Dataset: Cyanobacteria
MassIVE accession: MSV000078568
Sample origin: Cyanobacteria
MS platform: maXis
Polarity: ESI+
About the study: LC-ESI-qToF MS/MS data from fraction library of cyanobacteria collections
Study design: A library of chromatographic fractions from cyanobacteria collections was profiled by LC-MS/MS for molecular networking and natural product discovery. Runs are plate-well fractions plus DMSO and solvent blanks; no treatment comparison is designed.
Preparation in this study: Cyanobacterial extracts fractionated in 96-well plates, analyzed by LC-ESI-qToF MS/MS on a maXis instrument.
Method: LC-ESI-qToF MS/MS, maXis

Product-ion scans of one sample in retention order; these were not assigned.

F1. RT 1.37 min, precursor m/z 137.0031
58.0766:1025 / 90.9797:799 / 97.9942:1991 / 106.9987:9999 / 108.0168:1011 / 116.0044:8520 / 121.0251:799 / 124.1094:1131 / 125.0088:2549 / 134.9762:1086

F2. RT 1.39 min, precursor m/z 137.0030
97.9944:1914 / 106.9988:6161 / 107.9962:654 / 109.0139:1599 / 115.9567:759 / 116.0045:9999 / 123.9901:654 / 125.0097:1727 / 133.0321:548 / 134.9800:1108

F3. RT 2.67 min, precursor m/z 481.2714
201.1138:9515 / 218.8701:8062 / 278.2067:7898 / 360.7996:9678 / 375.0631:8226 / 386.0018:8710 / 402.3972:9351 / 434.7991:9194 / 435.1643:8546 / 442.0782:9999

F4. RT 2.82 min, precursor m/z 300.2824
140.1443:632 / 162.9760:525 / 212.9897:530 / 220.0492:396 / 221.1161:391 / 223.0904:868 / 232.8889:337 / 235.1688:514 / 266.0256:327 / 300.2779:9999

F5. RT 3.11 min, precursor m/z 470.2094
140.0514:891 / 175.1508:1100 / 181.0890:864 / 236.0432:1142 / 272.1532:835 / 289.0583:835 / 370.1394:975 / 413.2892:1267 / 468.2069:1017 / 470.2027:9999

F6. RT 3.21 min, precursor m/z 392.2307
177.0915:1340 / 178.0636:1290 / 275.1614:1356 / 300.1833:1438 / 342.1913:1977 / 358.2192:9999 / 359.2166:1683 / 360.2134:1405 / 390.2071:1977 / 392.2257:3381

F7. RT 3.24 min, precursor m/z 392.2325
107.0841:530 / 143.0846:495 / 152.0520:495 / 274.1615:817 / 290.1581:441 / 342.1747:465 / 358.2197:9999 / 359.2223:3354 / 374.2202:1186 / 390.2103:715

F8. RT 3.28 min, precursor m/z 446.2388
223.0624:884 / 231.1258:900 / 281.1029:1374 / 282.0646:916 / 323.2299:916 / 409.1207:916 / 427.0430:948 / 430.2172:980 / 444.1842:1374 / 446.2341:9999

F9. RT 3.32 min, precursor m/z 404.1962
150.0915:5771 / 161.0919:9999 / 175.0730:5283 / 178.0689:6908 / 192.0805:9916 / 222.0515:6586 / 272.1156:7802 / 322.1146:6747 / 374.2101:6586 / 390.2112:6503

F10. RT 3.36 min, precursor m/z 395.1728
140.0492:531 / 358.2195:3178 / 359.2219:3574 / 360.2123:768 / 374.2171:547 / 375.2228:539 / 376.2239:539 / 392.2235:563 / 393.2236:523 / 395.1685:9999

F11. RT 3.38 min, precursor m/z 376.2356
129.0696:249 / 152.0498:285 / 258.1313:253 / 326.1912:307 / 327.1971:271 / 344.2022:373 / 358.2215:1533 / 373.1974:381 / 374.2152:563 / 376.2305:9999

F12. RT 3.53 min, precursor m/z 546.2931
295.2006:3294 / 389.0538:3351 / 398.2272:4543 / 430.2018:3125 / 448.2162:9999 / 449.2138:6929 / 449.8234:3068 / 466.2229:5907 / 543.1357:3750 / 544.2617:5396

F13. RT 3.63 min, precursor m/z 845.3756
321.0899:2888 / 323.0523:2009 / 355.0808:2527 / 373.0896:4609 / 374.0933:2190 / 375.0866:3105 / 436.1367:4331 / 454.1457:9999 / 455.1481:3044 / 456.1466:6220

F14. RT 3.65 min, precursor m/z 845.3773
321.0939:1429 / 339.1010:1390 / 355.0771:2384 / 357.0799:1507 / 373.0894:3354 / 375.0881:1608 / 436.1376:2629 / 454.1479:9999 / 455.1513:1111 / 456.1453:2289

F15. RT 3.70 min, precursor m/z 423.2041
138.0343:1077 / 159.1206:983 / 167.1105:1001 / 168.0481:1001 / 181.0974:1001 / 184.0416:983 / 272.0797:1153 / 420.2218:2722 / 421.2171:1947 / 423.2006:9999

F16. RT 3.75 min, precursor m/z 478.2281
134.0555:940 / 365.3091:940 / 379.0521:977 / 395.1663:1053 / 417.1452:959 / 422.1838:940 / 438.2056:996 / 464.1599:1053 / 476.3439:921 / 478.2224:9999

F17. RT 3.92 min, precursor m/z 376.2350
53.9943:4538 / 107.9673:6890 / 205.1217:5210 / 263.1576:5043 / 326.1909:5883 / 344.2102:9999 / 357.4408:4789 / 358.2169:7647 / 359.2150:5461 / 374.2083:5967

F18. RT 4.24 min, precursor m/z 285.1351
125.0979:836 / 154.0186:836 / 159.0702:882 / 159.1054:944 / 167.0974:805 / 173.1316:805 / 187.0746:820 / 193.0302:851 / 268.1012:820 / 285.1316:9999

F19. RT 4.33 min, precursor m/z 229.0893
54.9546:828 / 89.9272:843 / 105.0318:976 / 135.1169:1552 / 151.0385:9999 / 152.0418:843 / 178.1364:813 / 185.1115:976 / 191.1790:1139 / 199.0870:857

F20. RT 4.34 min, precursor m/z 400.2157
246.1458:7176 / 256.9708:6666 / 300.1631:8332 / 301.1607:9999 / 318.1649:8843 / 351.1097:8588 / 380.1944:7307 / 382.2007:7176 / 383.0555:8077 / 397.1293:6921

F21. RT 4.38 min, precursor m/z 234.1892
85.9861:478 / 97.9884:441 / 105.0351:771 / 158.0827:487 / 196.0862:459 / 197.0683:478 / 198.1201:468 / 214.9218:496 / 232.1129:478 / 234.1857:9999

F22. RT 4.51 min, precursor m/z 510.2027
246.8431:2844 / 303.1828:2711 / 310.0851:4446 / 311.1834:2844 / 358.2374:4357 / 376.2440:3022 / 395.1974:2668 / 398.2315:9999 / 399.2332:3735 / 508.1790:2977

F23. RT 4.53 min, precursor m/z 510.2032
219.0918:1550 / 234.0889:2945 / 290.1201:1357 / 318.1144:1725 / 358.2339:1937 / 376.2474:3331 / 377.2472:2538 / 380.2216:2519 / 398.2287:9999 / 399.2314:5077

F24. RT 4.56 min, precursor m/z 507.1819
159.0779:7001 / 220.0749:3723 / 234.0912:7167 / 296.1292:3332 / 318.1171:4611 / 358.2370:5776 / 376.2480:7055 / 398.2330:9999 / 492.1863:3501 / 507.1754:5497

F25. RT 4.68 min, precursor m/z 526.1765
159.0805:868 / 245.0833:929 / 295.3176:929 / 307.3345:868 / 381.1860:848 / 390.8939:848 / 431.9051:889 / 432.4842:929 / 437.1815:990 / 526.1701:9999

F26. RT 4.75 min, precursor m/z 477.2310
145.8978:888 / 159.1184:937 / 289.1237:888 / 304.1617:954 / 318.1469:904 / 334.1137:1250 / 361.1418:839 / 401.2426:954 / 445.1985:1760 / 477.2254:9999

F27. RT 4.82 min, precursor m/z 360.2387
116.0667:454 / 173.0959:560 / 185.1320:462 / 213.1593:575 / 253.1953:492 / 328.2047:454 / 357.2044:628 / 358.1419:878 / 358.2071:795 / 360.2353:9999

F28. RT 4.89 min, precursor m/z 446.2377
243.9395:675 / 254.1598:543 / 312.1445:461 / 314.6599:477 / 334.1082:444 / 336.2234:494 / 365.1361:444 / 401.8740:477 / 444.2312:633 / 446.2338:9999

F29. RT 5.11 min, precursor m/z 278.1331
119.0850:438 / 132.0786:525 / 146.0954:627 / 169.0342:489 / 174.0909:1145 / 175.0988:532 / 259.0084:438 / 269.3057:438 / 275.1136:569 / 278.1291:9999

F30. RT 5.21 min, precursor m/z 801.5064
271.1707:933 / 353.1922:871 / 441.2950:840 / 534.5182:809 / 606.4222:840 / 628.2104:917 / 694.7750:995 / 756.9243:809 / 779.5818:824 / 801.4981:9999

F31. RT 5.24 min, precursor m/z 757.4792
133.0829:377 / 234.0944:384 / 263.1399:384 / 322.1651:362 / 456.3186:423 / 557.0870:384 / 698.5135:492 / 749.3976:392 / 755.4839:415 / 757.4697:9999

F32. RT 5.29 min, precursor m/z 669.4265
150.0250:425 / 278.2186:442 / 285.1217:425 / 342.1761:389 / 383.1635:434 / 393.1489:434 / 436.9250:389 / 551.7652:389 / 573.1049:389 / 669.4174:9999

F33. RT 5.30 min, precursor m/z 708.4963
107.9677:2802 / 215.1371:2739 / 263.1275:2802 / 273.1963:3120 / 291.9666:3183 / 313.1750:3120 / 433.1895:2929 / 455.3083:3440 / 665.7637:2866 / 708.5002:9999

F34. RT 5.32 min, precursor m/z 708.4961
133.0829:6118 / 297.1786:4853 / 322.1696:4758 / 357.2205:5244 / 361.2751:5244 / 365.1509:4951 / 371.1530:6308 / 435.2424:4758 / 443.0362:6406 / 708.4937:9999

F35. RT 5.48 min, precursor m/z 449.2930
143.0896:222 / 149.1340:205 / 220.2305:217 / 330.7798:230 / 337.1606:367 / 357.3022:209 / 370.8837:252 / 371.1827:217 / 442.7585:209 / 449.2878:9999

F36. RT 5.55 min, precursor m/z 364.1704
135.0536:180 / 263.1260:192 / 323.1152:174 / 323.1510:363 / 344.1727:192 / 358.1031:186 / 361.2321:431 / 362.1892:233 / 362.2381:1070 / 364.1658:9999

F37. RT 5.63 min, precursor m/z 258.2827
113.0420:612 / 190.1597:589 / 198.1111:623 / 211.1237:601 / 217.9526:589 / 256.1486:589 / 256.1709:693 / 256.2668:889 / 256.2983:808 / 258.2789:9999

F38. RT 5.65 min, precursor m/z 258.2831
103.0714:4748 / 135.1099:4748 / 159.1123:4748 / 161.0510:6061 / 167.9390:5353 / 202.9945:5049 / 205.9339:5555 / 246.1331:5757 / 256.2632:6263 / 256.2985:9999

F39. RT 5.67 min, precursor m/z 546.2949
266.0859:807 / 284.1727:601 / 301.1794:841 / 327.2297:618 / 382.2364:1090 / 446.1888:807 / 464.2075:9999 / 465.2068:2103 / 466.2098:1193 / 471.3074:661

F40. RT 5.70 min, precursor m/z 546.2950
148.0731:306 / 202.1195:826 / 301.1777:492 / 446.1989:496 / 447.1957:310 / 464.2080:9999 / 465.2110:2243 / 466.2039:587 / 471.3087:644 / 472.3080:405

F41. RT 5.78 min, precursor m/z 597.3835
119.0843:622 / 233.1077:567 / 242.8538:600 / 265.1793:589 / 277.8417:567 / 310.1808:9999 / 311.1856:3608 / 312.1812:1221 / 506.5142:556 / 524.8329:622

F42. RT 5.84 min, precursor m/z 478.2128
211.0689:5865 / 235.9451:5575 / 279.0540:5481 / 303.7613:5767 / 344.2600:9999 / 354.9424:5290 / 366.2351:5383 / 373.1195:5673 / 416.2140:5481 / 476.3302:5575

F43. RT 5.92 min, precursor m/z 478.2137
145.0979:1246 / 190.9207:1295 / 254.1463:1262 / 262.2137:1362 / 344.2580:9999 / 345.2627:1728 / 353.2238:1561 / 366.2396:4418 / 367.2422:1960 / 476.3130:1246

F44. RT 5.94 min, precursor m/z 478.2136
117.0678:71 / 131.0904:72 / 174.0880:121 / 230.1929:103 / 344.2597:865 / 345.2637:237 / 366.2383:552 / 367.2461:74 / 476.1906:71 / 478.2066:9999

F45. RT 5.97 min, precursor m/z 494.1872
147.1186:6168 / 159.1305:6418 / 273.0471:6418 / 288.9232:9131 / 344.2603:7404 / 345.2580:9626 / 382.2105:7404 / 442.1902:9999 / 446.7904:6045 / 451.1587:7031

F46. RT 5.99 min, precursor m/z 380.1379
135.1150:777 / 139.1134:860 / 156.1473:818 / 204.9534:763 / 207.1357:1027 / 212.1663:818 / 278.0912:1054 / 337.8666:790 / 377.3295:777 / 380.1331:9999

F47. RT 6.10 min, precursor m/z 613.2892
300.1936:627 / 301.1405:3210 / 301.2165:637 / 302.1477:908 / 302.7193:515 / 303.1107:534 / 303.1973:777 / 335.1250:9999 / 336.1282:1750 / 363.1257:637

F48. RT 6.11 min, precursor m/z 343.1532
91.0553:342 / 100.0777:237 / 156.1372:388 / 243.0796:286 / 245.0833:206 / 279.0534:276 / 301.1376:422 / 323.1398:464 / 340.9538:321 / 343.1488:9999

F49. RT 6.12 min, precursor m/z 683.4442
199.0063:7044 / 203.1287:7044 / 245.1206:7605 / 283.2019:7322 / 343.1417:7605 / 371.1563:9999 / 411.9874:6899 / 465.1164:7322 / 570.2766:6760 / 601.3002:6760

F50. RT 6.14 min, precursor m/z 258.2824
95.0864:601 / 120.0900:612 / 123.1204:547 / 170.0948:557 / 195.2010:820 / 226.1308:557 / 243.0529:721 / 256.2625:1202 / 256.2975:2656 / 258.2785:9999

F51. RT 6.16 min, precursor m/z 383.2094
137.0604:1490 / 165.8625:648 / 176.0529:903 / 226.9666:843 / 267.1149:663 / 287.9297:663 / 301.1429:693 / 321.0723:828 / 381.1349:1084 / 383.2037:9999

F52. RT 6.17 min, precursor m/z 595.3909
171.0667:6626 / 301.1427:9999 / 302.0579:5421 / 302.1536:9160 / 317.1267:6869 / 318.1146:5545 / 331.1589:6507 / 335.1257:8556 / 387.1884:5783 / 512.7826:5783

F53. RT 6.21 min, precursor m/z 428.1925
102.1026:2931 / 203.0377:5256 / 216.0463:2977 / 217.1670:3163 / 226.9501:6186 / 231.1019:3023 / 279.1980:3163 / 301.1406:3255 / 410.1773:9999 / 411.1747:4838

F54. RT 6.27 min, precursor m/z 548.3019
178.9907:2986 / 214.1626:4377 / 233.1481:2986 / 301.1722:4328 / 416.2825:3730 / 464.2088:3879 / 465.2415:4526 / 546.2845:9999 / 546.4120:7314 / 546.4893:3781

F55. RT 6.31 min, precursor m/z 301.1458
107.0820:819 / 115.0564:805 / 188.9821:819 / 235.8875:791 / 242.1698:791 / 243.0655:932 / 261.1868:1186 / 281.1937:876 / 299.1996:1130 / 301.1419:9999

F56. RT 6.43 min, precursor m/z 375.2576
192.1066:1693 / 243.0668:1631 / 254.9101:1754 / 271.0726:1631 / 279.1543:2247 / 341.1006:9999 / 342.1980:1600 / 356.2132:1569 / 361.7587:1600 / 373.2133:1600

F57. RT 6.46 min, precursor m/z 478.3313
59.9474:8484 / 159.0819:7578 / 171.0579:7274 / 239.1728:6970 / 290.9310:7274 / 422.2711:7426 / 434.2571:9847 / 448.2654:8332 / 459.2635:9999 / 475.2795:7426

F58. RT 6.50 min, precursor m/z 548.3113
202.1189:1211 / 226.9448:515 / 235.1341:495 / 287.1622:569 / 301.1761:663 / 446.2014:1117 / 447.2038:663 / 464.2061:843 / 546.2858:482 / 548.3033:9999

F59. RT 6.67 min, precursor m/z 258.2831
110.9755:5759 / 111.1181:6303 / 149.1358:8151 / 151.1108:5324 / 169.0946:7607 / 217.1457:6083 / 239.1779:7392 / 240.2748:9999 / 246.1587:5434 / 256.2617:8800

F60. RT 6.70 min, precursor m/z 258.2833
188.9877:677 / 197.1886:701 / 201.0552:630 / 209.1168:630 / 225.1149:618 / 230.8839:690 / 237.1516:701 / 252.1299:690 / 256.2580:868 / 258.2798:9999

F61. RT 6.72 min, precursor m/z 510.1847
234.0901:737 / 318.1121:1474 / 319.1194:779 / 399.2340:758 / 417.1885:758 / 430.2011:1277 / 432.2151:748 / 492.1679:1215 / 508.3430:1288 / 510.1772:9999

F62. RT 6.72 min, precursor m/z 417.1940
181.1161:8666 / 190.1109:9999 / 270.9109:7666 / 283.2639:7163 / 292.9149:8163 / 331.9021:7496 / 347.9078:8999 / 350.8889:7496 / 375.9782:6999 / 414.2728:6999

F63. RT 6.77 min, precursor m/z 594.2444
136.1437:5928 / 165.0967:6626 / 203.1317:6740 / 247.1274:8716 / 276.1694:7439 / 315.2299:9999 / 316.2313:6161 / 318.1158:8256 / 416.1855:6047 / 510.0005:6047

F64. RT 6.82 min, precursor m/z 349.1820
177.1207:2527 / 232.1856:3132 / 237.9641:3571 / 267.1375:2417 / 308.7206:2417 / 309.1927:2472 / 332.0613:2417 / 346.7170:2583 / 347.2120:5602 / 347.2512:9999

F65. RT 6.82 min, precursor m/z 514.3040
122.0572:857 / 189.1132:533 / 269.1860:1098 / 273.1161:627 / 336.2206:680 / 432.2172:9999 / 433.2211:2614 / 434.2141:701 / 511.3385:617 / 512.1724:627

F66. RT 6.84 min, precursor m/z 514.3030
269.1860:366 / 432.2172:9999 / 433.2205:1954 / 434.2172:678 / 435.2241:231

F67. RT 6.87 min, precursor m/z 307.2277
150.9691:158 / 172.0963:137 / 244.1556:137 / 267.1572:160 / 275.2448:147 / 304.7129:137 / 305.1563:542 / 305.2083:5805 / 305.2531:268 / 307.2242:9999

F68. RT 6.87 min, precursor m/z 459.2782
119.0847:2796 / 163.1468:1582 / 334.0006:1554 / 356.1159:9999 / 357.1201:3787 / 358.1259:1696 / 368.2356:1723 / 382.3287:1526 / 399.2488:2967 / 415.3342:1554

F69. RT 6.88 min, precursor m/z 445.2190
173.1002:1083 / 201.9222:1146 / 226.9816:1083 / 313.2264:1146 / 328.1892:1417 / 340.1437:9999 / 341.1461:1979 / 383.0605:1083 / 443.2794:2396 / 443.3356:1666

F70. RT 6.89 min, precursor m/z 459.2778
99.0412:940 / 248.8705:868 / 291.2316:886 / 302.0098:994 / 356.1179:9999 / 357.1230:3561 / 358.1105:1102 / 399.2489:3834 / 399.2854:1139 / 400.2937:1609

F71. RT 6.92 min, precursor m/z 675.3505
305.2072:488 / 307.2247:9999 / 308.2275:2337 / 309.2294:312 / 349.1726:323 / 391.1069:2978 / 392.1108:746 / 393.1132:256

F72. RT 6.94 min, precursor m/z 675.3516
305.2082:1042 / 306.2105:351 / 307.2247:9999 / 308.2286:1908 / 309.2326:524 / 325.1719:206 / 391.1079:3344 / 392.1087:1145 / 393.1161:223

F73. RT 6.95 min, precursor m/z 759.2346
305.2107:380 / 307.2257:1426 / 308.2270:467 / 389.2292:675 / 391.1072:9999 / 392.1089:3476 / 393.1108:535 / 409.1199:443 / 417.1590:280 / 475.1917:407

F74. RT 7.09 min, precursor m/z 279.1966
123.0410:3730 / 127.0732:3879 / 137.0964:3432 / 149.0226:9255 / 221.1495:3581 / 235.1302:4178 / 235.2065:6042 / 265.1478:4252 / 277.1409:5895 / 277.1761:9999

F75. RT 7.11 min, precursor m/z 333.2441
97.9944:590 / 151.0377:558 / 160.8245:558 / 181.1643:590 / 183.1760:611 / 184.9984:568 / 275.1964:611 / 315.2408:547 / 331.2212:1284 / 333.2401:9999

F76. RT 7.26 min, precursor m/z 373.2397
58.0706:3355 / 207.1732:3355 / 213.1301:3565 / 227.1497:3985 / 235.2158:3216 / 286.8775:3216 / 319.2034:3845 / 330.2042:3285 / 332.7076:3845 / 371.1606:9999

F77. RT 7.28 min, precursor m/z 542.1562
302.1190:956 / 350.0872:1172 / 351.0977:933 / 398.2284:1535 / 439.2731:1968 / 463.1820:9999 / 464.1855:3322 / 499.3382:967 / 500.3446:1467 / 540.2171:1308

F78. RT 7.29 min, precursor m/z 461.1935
109.1033:701 / 147.1151:1064 / 258.1921:739 / 332.1310:713 / 356.1185:9999 / 357.1198:2361 / 358.1186:1452 / 401.2582:726 / 407.3203:752 / 459.2750:2036

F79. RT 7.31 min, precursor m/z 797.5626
158.9654:484 / 261.1835:856 / 262.1790:512 / 319.2254:554 / 321.2035:9999 / 322.2058:2727 / 323.2097:526 / 425.2084:778 / 439.2794:1080 / 499.3428:743

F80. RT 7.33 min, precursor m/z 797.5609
319.2239:795 / 320.2308:647 / 321.2029:9999 / 322.2071:3466 / 323.2062:499 / 389.2908:401 / 425.2089:534 / 439.2805:492 / 499.3403:1343 / 500.3420:513

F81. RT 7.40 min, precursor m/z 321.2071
129.0803:166 / 201.1040:211 / 218.1279:175 / 219.1162:256 / 228.1234:166 / 261.1825:395 / 262.1838:223 / 278.2487:169 / 319.2238:4150 / 321.2035:9999

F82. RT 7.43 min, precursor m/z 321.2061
115.0547:186 / 116.0516:199 / 172.1142:190 / 191.1089:177 / 211.1223:177 / 261.1846:458 / 262.7565:219 / 319.1263:193 / 319.2246:4521 / 321.2033:9999

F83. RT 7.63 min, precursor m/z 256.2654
139.1140:352 / 149.1294:446 / 174.1471:379 / 178.9876:352 / 190.1143:352 / 205.1903:372 / 224.2029:690 / 240.2725:365 / 254.2112:365 / 256.2630:9999

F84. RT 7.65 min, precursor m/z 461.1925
301.1987:712 / 349.2690:737 / 350.1658:712 / 396.1930:825 / 433.7903:775 / 443.1767:8925 / 444.1819:3625 / 445.1820:1712 / 446.1929:700 / 461.1857:9999

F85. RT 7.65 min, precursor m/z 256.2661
149.1343:522 / 171.1195:587 / 174.1498:555 / 186.1920:653 / 189.1607:892 / 210.1202:609 / 226.1738:609 / 227.1295:598 / 237.0728:609 / 256.2631:9999

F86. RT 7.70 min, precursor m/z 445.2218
367.2487:355 / 368.2491:313 / 372.2280:281 / 398.6775:355 / 400.8498:287 / 408.3307:478 / 427.2038:1869 / 428.2045:1008 / 443.3353:525 / 445.2197:9999

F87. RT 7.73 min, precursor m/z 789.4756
100.0762:754 / 172.1181:1097 / 193.0894:837 / 305.1594:850 / 367.2387:9999 / 368.2415:1317 / 445.2202:3689 / 445.2954:850 / 446.2216:1412 / 456.3496:1042

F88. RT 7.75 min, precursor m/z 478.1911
174.0869:846 / 201.1831:1000 / 367.2380:1200 / 367.9091:939 / 373.2011:846 / 379.3017:862 / 437.2995:1985 / 445.2882:908 / 476.3152:892 / 478.1890:9999

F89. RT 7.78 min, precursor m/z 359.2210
158.9658:502 / 167.1756:511 / 220.9298:657 / 226.9504:776 / 257.1230:493 / 288.9182:1086 / 321.2376:638 / 322.3127:502 / 348.7081:593 / 359.2193:9999

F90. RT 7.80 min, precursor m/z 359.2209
100.0804:695 / 113.9988:635 / 158.9605:911 / 256.9991:635 / 288.9234:779 / 321.2433:887 / 322.2474:671 / 357.1443:671 / 357.2346:1151 / 359.2201:9999

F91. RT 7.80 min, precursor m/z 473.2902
193.1230:740 / 283.0934:740 / 315.8829:740 / 327.2335:1315 / 351.1507:755 / 360.2139:936 / 428.2557:755 / 453.3264:876 / 471.3421:1178 / 473.2881:9999

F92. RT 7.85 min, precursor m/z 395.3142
195.1044:1418 / 252.2046:1050 / 253.2037:1692 / 281.2085:1568 / 293.2079:3791 / 294.2117:1705 / 357.1414:1528 / 377.2997:1365 / 378.3035:1119 / 395.3139:9999

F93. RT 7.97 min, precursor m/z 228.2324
57.0281:512 / 86.1219:458 / 105.0502:575 / 128.9501:458 / 135.0010:476 / 135.0287:521 / 145.9315:889 / 181.9520:467 / 185.1223:467 / 228.2317:9999

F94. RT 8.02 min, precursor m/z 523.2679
125.0641:2411 / 325.2015:2321 / 381.1952:2277 / 405.9608:2455 / 411.2895:3528 / 481.0243:2724 / 519.8257:2411 / 520.3120:3171 / 521.1696:3483 / 523.2632:9999

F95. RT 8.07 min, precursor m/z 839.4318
202.1196:1495 / 219.0984:1452 / 234.0896:1188 / 287.1604:1050 / 316.1896:1432 / 318.1120:2079 / 398.2294:5068 / 399.2335:1092 / 464.1906:2724 / 839.4292:9999

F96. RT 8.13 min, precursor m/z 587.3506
174.0902:755 / 202.1187:1310 / 226.9700:785 / 263.1272:755 / 279.2083:770 / 348.0057:801 / 419.2305:893 / 555.3247:909 / 576.2166:785 / 587.3496:9999

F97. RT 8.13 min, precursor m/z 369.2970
123.1223:835 / 135.0824:888 / 145.1051:853 / 255.1795:906 / 327.2299:9999 / 328.2312:3340 / 339.1277:923 / 345.2410:2237 / 367.2704:1030 / 369.2939:2912

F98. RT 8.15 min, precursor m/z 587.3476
147.1160:572 / 174.0904:858 / 179.1291:715 / 259.1333:608 / 263.1249:1048 / 274.1046:584 / 474.2661:596 / 551.7759:572 / 569.3441:965 / 587.3492:9999

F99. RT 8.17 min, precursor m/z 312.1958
97.1055:1027 / 139.1133:713 / 149.1044:799 / 157.0975:770 / 159.0627:727 / 165.1738:784 / 228.1042:9999 / 233.2261:1070 / 310.1757:799 / 312.1986:3737

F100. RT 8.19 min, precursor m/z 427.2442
122.0627:456 / 189.0179:525 / 226.9513:844 / 288.9229:445 / 301.1438:1551 / 314.2679:394 / 327.2241:998 / 349.2673:473 / 425.2888:9999 / 427.2472:5561

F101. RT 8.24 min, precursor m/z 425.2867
147.0845:419 / 170.9182:460 / 173.1394:625 / 187.1100:428 / 220.9603:460 / 288.9236:658 / 327.2318:617 / 384.2081:510 / 406.3497:485 / 425.2863:9999

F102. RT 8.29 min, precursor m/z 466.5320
123.1156:637 / 141.1673:774 / 161.1271:624 / 225.2015:762 / 362.0504:812 / 365.1467:1124 / 389.3780:599 / 433.2062:637 / 464.3440:662 / 466.5327:9999

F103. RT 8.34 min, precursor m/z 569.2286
90.9773:450 / 202.0921:450 / 226.9512:1744 / 261.0170:460 / 298.1394:478 / 309.0960:450 / 310.3428:450 / 350.8964:460 / 566.5104:525 / 569.2274:9999

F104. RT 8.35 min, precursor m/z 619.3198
202.1165:1474 / 203.1125:1043 / 244.1250:1115 / 318.1125:2446 / 371.1643:1025 / 398.2254:3452 / 399.2371:2751 / 430.1983:1097 / 613.3284:1025 / 619.3224:9999

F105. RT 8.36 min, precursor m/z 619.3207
202.1171:303 / 287.1607:305 / 318.1144:381 / 384.2136:184 / 398.2301:947 / 430.1989:188 / 601.3103:181 / 602.3276:343 / 617.4363:294 / 619.3210:9999

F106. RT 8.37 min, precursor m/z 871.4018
202.1192:1975 / 244.1284:1310 / 287.1635:2639 / 398.2304:4760 / 399.2287:1247 / 400.1915:1642 / 430.2063:1538 / 462.1713:1621 / 464.1978:1600 / 871.4001:9999

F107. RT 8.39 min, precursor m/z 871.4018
202.1179:1416 / 219.0954:1948 / 318.1108:2344 / 350.0833:1963 / 380.2169:1598 / 398.2312:3530 / 430.2082:1675 / 464.1946:1598 / 496.1696:1294 / 871.4055:9999

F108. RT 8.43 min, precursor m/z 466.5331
135.0546:1004 / 153.0938:1004 / 299.1505:1004 / 309.1485:1024 / 368.1745:1004 / 370.2410:1004 / 419.1776:1024 / 419.6952:1024 / 464.2823:1104 / 466.5333:9999

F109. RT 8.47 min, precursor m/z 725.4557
156.1368:227 / 300.1429:234 / 399.2119:9999 / 400.2137:2077 / 401.2102:1119 / 402.2081:272

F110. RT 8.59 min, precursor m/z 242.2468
98.0922:920 / 129.0498:940 / 152.9409:1000 / 153.9960:900 / 184.8871:1000 / 198.1367:1160 / 214.8968:880 / 225.1146:920 / 232.1742:1060 / 242.2467:9999

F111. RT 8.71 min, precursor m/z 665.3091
200.1137:1094 / 202.1193:1445 / 202.1388:1113 / 286.1334:1094 / 398.2303:1406 / 399.2317:1562 / 401.3148:976 / 424.1174:976 / 661.4540:2090 / 665.3056:9999

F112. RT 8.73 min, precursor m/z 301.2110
123.1221:984 / 181.1613:795 / 188.0856:967 / 206.1288:777 / 258.2887:829 / 261.1741:898 / 276.2696:846 / 283.3194:881 / 299.1859:898 / 301.2110:9999

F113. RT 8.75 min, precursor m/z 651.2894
202.1180:725 / 234.0908:1146 / 243.0687:748 / 287.1578:2690 / 288.1666:1368 / 318.1097:737 / 398.2307:5331 / 399.2299:912 / 430.1992:936 / 651.2935:9999

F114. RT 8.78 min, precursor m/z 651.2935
202.1172:266 / 234.0942:272 / 287.1592:402 / 318.1172:285 / 335.2929:616 / 336.2962:234 / 398.2310:954 / 399.2345:279 / 430.2061:363 / 651.2966:9999

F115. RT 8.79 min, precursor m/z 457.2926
123.1173:512 / 151.1117:2090 / 152.1149:973 / 158.0282:553 / 299.0480:543 / 307.1902:1629 / 340.1234:758 / 342.2357:522 / 397.2690:1025 / 457.2942:9999

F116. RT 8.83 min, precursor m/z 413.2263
179.1101:111 / 185.0577:111 / 191.1354:101 / 293.3515:109 / 299.0985:109 / 333.1984:111 / 371.1610:163 / 373.3051:145 / 407.1601:117 / 413.2262:9999

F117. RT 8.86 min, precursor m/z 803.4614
366.2373:393 / 398.2179:358 / 400.2276:317 / 412.1912:376 / 413.2257:9999 / 413.3394:346 / 414.2261:1485 / 415.2282:1233 / 416.2163:511 / 559.3035:323

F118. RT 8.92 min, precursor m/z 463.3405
108.0868:6533 / 151.0717:6933 / 158.9673:9999 / 175.1169:6533 / 226.9560:8134 / 331.1897:6664 / 425.8657:6933 / 460.2653:7065 / 460.2943:7465 / 463.3405:8266
